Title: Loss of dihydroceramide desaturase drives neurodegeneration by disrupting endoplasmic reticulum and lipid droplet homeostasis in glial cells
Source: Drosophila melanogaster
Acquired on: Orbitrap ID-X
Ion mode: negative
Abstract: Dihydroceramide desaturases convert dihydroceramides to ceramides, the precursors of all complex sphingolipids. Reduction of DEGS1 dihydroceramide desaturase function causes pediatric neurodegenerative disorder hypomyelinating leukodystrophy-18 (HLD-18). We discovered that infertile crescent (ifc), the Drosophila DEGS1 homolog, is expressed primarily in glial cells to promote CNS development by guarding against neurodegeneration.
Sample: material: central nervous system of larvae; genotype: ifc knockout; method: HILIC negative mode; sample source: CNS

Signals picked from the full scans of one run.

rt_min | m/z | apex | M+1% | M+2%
0.73 | 93.009 | 1.1e5 | - | -
0.76 | 135.945 | 1.5e5 | - | -
0.76 | 83.025 | 7.6e4 | - | -
0.76 | 332.174 | 5.9e4 | - | -
0.76 | 697.464 | 5.4e4 | 95 | -
0.79 | 311.169 | 2.4e6 | 18 | 3
0.79 | 325.184 | 2.2e6 | 15 | 4
0.79 | 339.200 | 1.2e6 | 18 | 3
0.79 | 297.153 | 7.9e5 | 15 | -
0.79 | 248.080 | 7.5e5 | 28 | -
0.79 | 321.174 | 7.2e5 | 12 | 7
0.79 | 265.148 | 6.4e5 | - | -
0.79 | 473.283 | 3.4e5 | 25 | -
0.79 | 241.072 | 1.3e5 | 37 | -
0.79 | 255.088 | 7.5e4 | - | -
0.79 | 249.078 | 7.1e4 | - | -
0.79 | 279.164 | 3.8e4 | - | -
0.79 | 128.035 | 3.3e4 | - | -
0.82 | 293.176 | 5.0e6 | 17 | 1
0.82 | 786.529 | 1.1e6 | 47 | 12
0.82 | 94.981 | 6.2e5 | - | -
0.82 | 236.106 | 5.0e5 | 14 | 2
0.82 | 221.155 | 3.8e5 | 13 | -
0.82 | 239.129 | 2.2e5 | - | -
0.82 | 784.514 | 1.8e5 | 46 | -
0.82 | 807.504 | 1.8e5 | 46 | -
0.82 | 341.269 | 1.5e5 | - | -
0.82 | 782.498 | 1.4e5 | 37 | -
0.82 | 299.259 | 1.3e5 | - | -
0.82 | 859.534 | 1.3e5 | 57 | -
0.82 | 195.139 | 1.2e5 | - | -
0.82 | 805.488 | 1.0e5 | 52 | -
0.82 | 271.228 | 1.0e5 | - | -
0.82 | 220.147 | 9.4e4 | - | -
0.82 | 392.761 | 9.3e4 | 42 | -
0.82 | 185.153 | 9.1e4 | - | -
0.82 | 305.179 | 7.4e4 | - | -
0.82 | 87.393 | 5.2e4 | - | -
0.82 | 114.936 | 5.1e4 | - | -
0.82 | 301.015 | 5.0e4 | - | -
0.82 | 251.096 | 4.6e4 | - | -
0.82 | 756.482 | 4.3e4 | - | -
0.82 | 375.034 | 4.2e4 | - | -
0.82 | 269.140 | 3.7e4 | - | -
0.82 | 307.192 | 3.7e4 | - | -
0.82 | 87.392 | 3.6e4 | - | -
0.82 | 263.165 | 3.5e4 | - | -
0.82 | 367.358 | 3.2e4 | - | -
0.82 | 157.051 | 3.0e4 | - | -
0.82 | 243.197 | 3.0e4 | - | -
0.82 | 730.466 | 2.9e4 | - | -
0.82 | 311.186 | 2.8e4 | - | -
0.84 | 255.233 | 2.2e7 | 17 | 1
0.84 | 283.264 | 1.5e7 | 20 | 1
0.84 | 253.218 | 4.6e6 | 16 | 11
0.84 | 281.249 | 3.9e6 | 18 | 11
0.84 | 227.202 | 3.0e6 | 15 | -
0.84 | 199.170 | 1.6e6 | - | -
0.84 | 225.186 | 6.6e5 | 13 | -
0.84 | 241.217 | 5.6e5 | 18 | -
0.84 | 213.186 | 5.6e5 | 12 | -
0.84 | 279.233 | 5.4e5 | 22 | 19
0.84 | 758.498 | 4.3e5 | 38 | -
0.84 | 311.295 | 3.7e5 | 21 | -
0.84 | 833.519 | 3.4e5 | 67 | -
0.84 | 171.137 | 3.0e5 | 9 | -
0.84 | 269.249 | 2.4e5 | 18 | -
0.84 | 277.217 | 2.2e5 | - | -
0.84 | 760.514 | 1.6e5 | 54 | -
0.84 | 91.022 | 1.6e5 | 12 | -
0.84 | 298.239 | 1.3e5 | - | -
0.84 | 861.549 | 1.3e5 | 70 | 29
0.84 | 831.503 | 1.2e5 | 67 | -
0.84 | 857.519 | 1.1e5 | 46 | -
0.84 | 285.126 | 1.0e5 | - | -
0.84 | 326.270 | 1.0e5 | - | -
0.84 | 339.327 | 8.7e4 | 24 | -
0.84 | 732.482 | 8.6e4 | 54 | -
0.84 | 241.145 | 7.9e4 | - | -
0.84 | 269.212 | 6.8e4 | - | -
0.84 | 137.940 | 6.7e4 | - | -
0.84 | 250.145 | 6.6e4 | - | -
0.84 | 173.118 | 6.1e4 | - | -
0.84 | 309.171 | 5.6e4 | - | -
0.84 | 70.816 | 5.1e4 | - | -
0.84 | 297.244 | 5.0e4 | - | -
0.84 | 99.020 | 4.9e4 | - | -
0.84 | 171.102 | 4.6e4 | - | -
0.84 | 267.233 | 4.2e4 | - | -
0.84 | 239.202 | 3.7e4 | - | -
0.84 | 236.102 | 3.6e4 | - | -
0.84 | 121.041 | 3.5e4 | - | -
0.84 | 221.151 | 3.4e4 | - | -
0.84 | 324.254 | 3.3e4 | - | -
0.84 | 483.297 | 3.3e4 | - | -
0.84 | 356.171 | 3.1e4 | - | -
0.84 | 395.244 | 2.9e4 | - | -
0.87 | 143.107 | 5.2e5 | - | -
0.87 | 158.127 | 5.1e5 | - | -
0.87 | 227.129 | 1.5e5 | - | -
0.87 | 143.106 | 7.6e4 | - | -
0.87 | 157.119 | 5.1e4 | - | -
0.87 | 183.139 | 4.7e4 | - | -
0.87 | 197.155 | 4.6e4 | - | -
0.87 | 201.113 | 4.6e4 | - | -
0.87 | 177.092 | 4.3e4 | - | -
0.87 | 185.118 | 3.8e4 | - | -
0.87 | 299.202 | 3.5e4 | - | -
0.87 | 199.134 | 3.4e4 | - | -
0.87 | 95.980 | 3.4e4 | - | -
0.87 | 593.308 | 3.3e4 | - | -
0.87 | 97.041 | 2.8e4 | - | -
0.87 | 112.984 | 2.8e4 | - | -
0.90 | 157.121 | 4.5e5 | 16 | -
0.90 | 112.985 | 1.7e5 | - | -
0.90 | 171.136 | 1.7e5 | 16 | -
0.90 | 207.012 | 7.2e4 | - | -
0.90 | 163.076 | 4.0e4 | - | -
0.90 | 187.134 | 2.9e4 | - | -
0.93 | 242.176 | 2.9e5 | - | -
0.93 | 187.095 | 1.2e5 | - | -
0.93 | 129.092 | 8.8e4 | - | -
0.93 | 183.103 | 3.2e4 | - | -
0.96 | 149.061 | 9.7e4 | - | -
0.96 | 173.082 | 5.5e4 | - | -
0.96 | 103.040 | 3.8e4 | - | -
0.96 | 185.082 | 3.3e4 | - | -
0.98 | 157.087 | 1.3e5 | - | -
0.98 | 173.118 | 1.1e5 | - | -
0.98 | 83.025 | 8.8e4 | - | -
0.98 | 245.007 | 8.2e4 | - | -
0.98 | 131.071 | 5.3e4 | - | -
0.98 | 145.087 | 2.9e4 | - | -
1.01 | 283.258 | 3.4e6 | 18 | -
1.01 | 283.256 | 8.7e5 | 25 | -
1.01 | 716.524 | 8.6e5 | 52 | 12
1.01 | 165.041 | 5.7e5 | 4 | 9
1.01 | 742.540 | 5.6e5 | 48 | 22
1.01 | 714.508 | 5.6e5 | 34 | -
1.01 | 697.291 | 4.9e5 | 34 | -
1.01 | 688.492 | 3.4e5 | 46 | -
1.01 | 149.009 | 2.0e5 | - | -
1.01 | 712.492 | 1.3e5 | - | -
1.01 | 143.071 | 9.6e4 | - | -
1.01 | 214.145 | 8.8e4 | - | -
1.01 | 101.061 | 8.5e4 | - | -
1.01 | 726.545 | 7.4e4 | - | -
1.01 | 185.082 | 6.9e4 | - | -
1.01 | 314.078 | 6.8e4 | - | -
1.01 | 116.025 | 5.2e4 | - | -
1.01 | 315.075 | 4.9e4 | - | -
1.01 | 97.041 | 4.9e4 | - | -
1.01 | 227.092 | 4.3e4 | - | -
1.01 | 95.980 | 3.2e4 | - | -
1.01 | 178.051 | 3.1e4 | - | -
1.04 | 283.264 | 6.8e7 | 19 | 2
1.04 | 255.233 | 1.3e7 | 18 | 1
1.04 | 400.307 | 4.9e6 | 18 | 3
1.04 | 384.312 | 4.2e6 | 20 | -
1.04 | 357.301 | 2.2e6 | 23 | -
1.04 | 403.306 | 1.8e6 | 21 | -
1.04 | 417.322 | 1.3e6 | 17 | -
1.04 | 94.981 | 7.5e5 | - | -
1.04 | 239.060 | 6.8e5 | 4 | 10
1.04 | 393.278 | 6.1e5 | 20 | -
1.04 | 661.529 | 6.0e5 | 50 | -
1.04 | 223.028 | 5.4e5 | - | -
1.04 | 375.312 | 5.3e5 | 35 | -
1.04 | 401.291 | 5.3e5 | 25 | -
1.04 | 356.280 | 4.8e5 | 28 | -
1.04 | 372.275 | 4.6e5 | 23 | -
1.04 | 633.497 | 4.2e5 | 38 | -
1.04 | 205.160 | 3.8e5 | - | -
1.04 | 313.079 | 3.7e5 | - | -
1.04 | 329.270 | 3.6e5 | - | -
1.04 | 311.296 | 2.7e5 | 19 | -
1.04 | 269.249 | 2.5e5 | - | -
1.04 | 70.816 | 2.5e5 | - | -
1.04 | 116.928 | 2.1e5 | - | -
1.04 | 686.477 | 2.1e5 | 45 | -
1.04 | 256.232 | 2.1e5 | - | -
1.04 | 166.054 | 2.1e5 | 8 | -
1.04 | 91.022 | 2.1e5 | - | -
1.04 | 375.275 | 1.9e5 | - | -
1.04 | 297.243 | 1.9e5 | - | -
1.04 | 173.493 | 1.9e5 | - | -
1.04 | 389.291 | 1.8e5 | - | -
1.04 | 233.155 | 1.8e5 | - | -
1.04 | 279.233 | 1.5e5 | - | -
1.04 | 173.495 | 1.5e5 | - | -
1.04 | 689.561 | 1.5e5 | 38 | -
1.04 | 224.028 | 1.4e5 | - | -
1.04 | 93.009 | 1.4e5 | - | -
1.04 | 702.544 | 1.3e5 | - | -
1.04 | 371.280 | 1.3e5 | - | -
1.04 | 443.248 | 1.3e5 | - | -
1.04 | 336.327 | 1.1e5 | - | -
1.04 | 126.905 | 1.0e5 | - | -
1.04 | 728.561 | 1.0e5 | - | -
1.04 | 538.521 | 1.0e5 | - | -
1.04 | 297.047 | 9.4e4 | - | -
1.04 | 254.221 | 9.4e4 | - | -
1.04 | 395.244 | 9.2e4 | - | -
1.04 | 121.028 | 8.9e4 | - | -
1.04 | 347.280 | 8.4e4 | - | -
1.04 | 373.045 | 8.4e4 | - | -
1.04 | 240.059 | 8.1e4 | - | -
1.04 | 270.813 | 6.8e4 | - | -
1.04 | 339.326 | 6.7e4 | - | -
1.04 | 277.217 | 6.5e4 | - | -
1.04 | 326.270 | 6.2e4 | - | -
1.04 | 96.970 | 6.2e4 | - | -
1.04 | 591.393 | 5.7e4 | - | -
1.04 | 91.021 | 5.4e4 | - | -
1.04 | 96.960 | 5.1e4 | - | -
1.04 | 99.020 | 5.0e4 | - | -
1.04 | 738.508 | 4.5e4 | - | -
1.04 | 84.009 | 4.4e4 | - | -
1.04 | 269.212 | 4.1e4 | - | -
1.04 | 76.970 | 3.9e4 | - | -
1.04 | 297.280 | 3.8e4 | - | -
1.04 | 130.931 | 3.8e4 | - | -
1.04 | 78.959 | 3.7e4 | - | -
1.04 | 116.934 | 3.7e4 | - | -
1.04 | 143.035 | 3.5e4 | - | -
1.04 | 157.052 | 3.4e4 | - | -
1.04 | 90.010 | 3.3e4 | - | -
1.04 | 91.029 | 3.1e4 | - | -
1.04 | 89.024 | 2.8e4 | - | -
1.07 | 299.026 | 1.3e5 | - | -
1.07 | 233.104 | 1.1e5 | - | -
1.07 | 846.587 | 1.0e5 | - | -
1.07 | 129.055 | 7.3e4 | - | -
1.07 | 299.259 | 6.1e4 | - | -
1.07 | 159.103 | 5.7e4 | - | -
1.07 | 128.035 | 5.5e4 | - | -
1.07 | 173.044 | 5.0e4 | - | -
1.07 | 117.056 | 4.7e4 | - | -
1.07 | 237.125 | 4.4e4 | - | -
1.07 | 225.008 | 4.1e4 | - | -
1.07 | 98.025 | 3.7e4 | - | -
1.07 | 147.066 | 3.0e4 | - | -
1.07 | 99.926 | 3.0e4 | - | -
1.09 | 226.181 | 8.0e4 | - | -
1.09 | 145.050 | 5.7e4 | - | -
1.09 | 131.035 | 3.1e4 | - | -
1.09 | 87.045 | 2.9e4 | - | -
1.12 | 94.981 | 5.3e5 | - | -
1.12 | 91.030 | 6.9e4 | - | -
1.12 | 68.014 | 6.6e4 | - | -
1.12 | 162.025 | 4.9e4 | - | -
1.12 | 764.508 | 3.3e4 | - | -
1.12 | 76.970 | 2.9e4 | - | -
1.15 | 99.020 | 3.9e4 | - | -
1.15 | 85.029 | 3.3e4 | - | -
1.18 | 203.065 | 6.1e5 | 10 | -
1.18 | 96.969 | 6.3e4 | - | -
1.18 | 114.936 | 5.2e4 | - | -
1.18 | 103.040 | 4.8e4 | - | -
1.21 | 93.009 | 1.4e5 | 4 | -
1.21 | 115.039 | 3.3e4 | - | -
1.23 | 128.035 | 2.8e5 | - | -
1.23 | 166.054 | 2.6e5 | - | -
1.23 | 75.008 | 2.2e5 | - | -
1.23 | 91.022 | 2.0e5 | - | -
1.23 | 96.960 | 1.7e5 | - | -
1.23 | 128.034 | 5.2e4 | - | -
1.23 | 171.066 | 4.9e4 | - | -
1.23 | 97.041 | 4.7e4 | - | -
1.23 | 237.092 | 4.7e4 | - | -
1.23 | 96.959 | 3.7e4 | - | -
1.26 | 88.988 | 4.7e4 | - | -
1.26 | 96.969 | 4.4e4 | - | -
1.26 | 78.959 | 4.4e4 | - | -
1.26 | 194.905 | 3.8e4 | - | -
1.26 | 115.003 | 3.5e4 | - | -
1.26 | 147.030 | 2.7e4 | - | -
1.32 | 96.960 | 3.8e5 | - | -
1.35 | 75.009 | 8.1e5 | 3 | 1
1.38 | 194.906 | 8.2e4 | - | -
1.38 | 104.025 | 4.5e4 | - | -
1.41 | 163.033 | 3.5e4 | 8 | -
1.44 | 91.030 | 5.9e4 | 5 | -
1.44 | 108.996 | 2.9e4 | - | -
1.48 | 109.041 | 4.9e4 | 4 | -
1.48 | 114.936 | 3.9e4 | - | -
1.51 | 104.025 | 8.0e4 | 4 | -
1.54 | 116.928 | 2.0e5 | - | -
1.54 | 121.029 | 3.6e4 | 5 | -
1.57 | 165.019 | 4.6e5 | 7 | -
1.57 | 689.561 | 3.2e4 | 42 | 12
1.60 | 116.928 | 5.6e5 | - | -
1.60 | 661.531 | 6.4e4 | 35 | 9
1.60 | 165.017 | 6.2e4 | 6 | 4
1.60 | 117.928 | 6.0e4 | - | -
1.63 | 166.054 | 1.8e5 | - | -
1.63 | 116.927 | 1.1e5 | - | -
1.66 | 135.945 | 1.4e5 | 3 | 28
1.66 | 127.076 | 5.8e4 | - | -
1.69 | 171.066 | 2.0e5 | 6 | -
1.69 | 83.025 | 1.1e5 | - | -
1.69 | 91.030 | 6.3e4 | 4 | -
1.69 | 116.934 | 4.3e4 | - | -
1.69 | 68.014 | 3.7e4 | - | -
1.69 | 83.024 | 3.3e4 | - | -
1.69 | 90.010 | 3.1e4 | - | -
1.69 | 171.064 | 2.9e4 | - | -
1.69 | 119.025 | 2.9e4 | - | -
1.71 | 116.928 | 7.4e5 | - | -
1.71 | 112.985 | 1.2e5 | 1 | -
1.74 | 93.009 | 2.0e5 | 3 | -
1.74 | 99.926 | 1.2e5 | - | -
1.74 | 114.936 | 1.0e5 | - | -
1.74 | 117.928 | 8.7e4 | 5 | -
1.74 | 126.905 | 6.3e4 | - | -
1.74 | 157.052 | 5.3e4 | - | -
1.74 | 93.008 | 4.2e4 | 14 | -
1.74 | 114.934 | 3.8e4 | - | -
1.74 | 166.052 | 3.1e4 | 5 | 5
1.74 | 107.025 | 2.8e4 | 6 | -
1.77 | 89.024 | 1.2e6 | 9 | 7
1.77 | 96.960 | 2.5e5 | - | -
1.77 | 87.009 | 5.0e4 | - | -
1.80 | 90.028 | 4.2e5 | - | -
1.80 | 138.031 | 6.6e4 | - | -
1.80 | 117.019 | 4.6e4 | - | -
1.80 | 176.072 | 3.9e4 | - | -
1.80 | 88.040 | 3.3e4 | - | -
1.83 | 94.981 | 4.9e5 | - | -
1.83 | 94.980 | 1.2e5 | - | -
1.83 | 191.020 | 3.8e4 | - | -
1.83 | 119.035 | 3.8e4 | - | -
1.86 | 91.022 | 1.5e5 | - | -
1.86 | 96.970 | 6.3e4 | - | -
1.86 | 194.906 | 5.7e4 | - | -
1.86 | 91.021 | 3.6e4 | - | -
1.86 | 75.009 | 3.0e4 | - | -
1.89 | 96.960 | 3.1e5 | - | -
1.89 | 96.959 | 6.6e4 | - | -
1.92 | 283.264 | 1.4e5 | 14 | 1
1.92 | 83.025 | 7.0e4 | - | -
1.92 | 237.092 | 6.1e4 | 7 | -
1.95 | 94.981 | 5.2e5 | - | -
1.95 | 255.233 | 1.7e5 | - | -
1.95 | 112.985 | 5.4e4 | - | -
1.95 | 281.249 | 3.2e4 | - | -
1.98 | 94.980 | 1.2e5 | - | -
1.98 | 99.020 | 3.5e4 | - | -
2.04 | 89.024 | 1.0e5 | - | -
2.07 | 111.020 | 7.7e4 | - | -
2.10 | 126.905 | 5.6e4 | - | -
2.13 | 96.960 | 2.9e5 | - | -
2.13 | 93.009 | 1.1e5 | - | -
2.16 | 135.945 | 7.1e4 | - | -
2.16 | 91.030 | 5.7e4 | - | -
2.19 | 80.917 | 3.9e4 | - | -
2.28 | 96.969 | 5.9e4 | - | -
2.31 | 116.928 | 2.1e5 | - | -
2.34 | 99.926 | 3.1e4 | - | -
2.41 | 94.981 | 4.7e5 | - | -
2.41 | 96.960 | 3.6e5 | - | -
2.41 | 93.009 | 1.1e5 | - | -
2.41 | 135.945 | 6.7e4 | - | -
2.41 | 126.905 | 6.2e4 | - | -
2.41 | 99.020 | 3.6e4 | - | -
2.41 | 68.014 | 3.3e4 | - | -
2.44 | 93.001 | 2.9e4 | - | -
2.47 | 134.894 | 3.1e5 | - | -
2.47 | 96.970 | 8.8e4 | - | -
2.47 | 237.092 | 6.3e4 | 8 | 3
2.47 | 134.893 | 4.7e4 | - | -
2.50 | 93.009 | 1.0e5 | - | -
2.50 | 134.893 | 5.8e4 | - | -
2.53 | 136.891 | 1.3e5 | - | -
2.56 | 134.894 | 5.2e5 | - | -
2.56 | 96.960 | 4.0e5 | - | -
2.59 | 135.945 | 5.5e4 | - | -
2.65 | 96.960 | 4.0e5 | - | -
2.65 | 135.895 | 6.9e4 | 4 | -
2.65 | 114.936 | 2.8e4 | - | -
2.68 | 94.981 | 3.1e5 | - | -
2.68 | 96.970 | 1.5e5 | - | -
2.74 | 96.960 | 4.0e5 | - | -
2.77 | 134.894 | 6.5e5 | - | -
2.77 | 136.892 | 2.2e5 | - | -
2.77 | 134.893 | 1.2e5 | - | -
2.77 | 135.895 | 7.1e4 | 5 | 29
2.77 | 132.900 | 3.0e4 | - | -
2.83 | 96.970 | 2.0e5 | 1 | 31
2.83 | 112.985 | 5.8e4 | - | -
2.83 | 96.969 | 4.4e4 | 3 | -
2.86 | 279.039 | 5.2e4 | 8 | 30
2.86 | 68.014 | 3.2e4 | - | -
2.89 | 136.892 | 1.8e5 | - | -
2.95 | 112.985 | 6.7e4 | - | -
2.95 | 246.057 | 3.6e4 | - | -
2.98 | 98.967 | 8.0e4 | - | -
3.17 | 98.967 | 7.5e4 | - | -
3.20 | 96.970 | 2.2e5 | - | -
3.20 | 128.035 | 3.8e4 | - | -
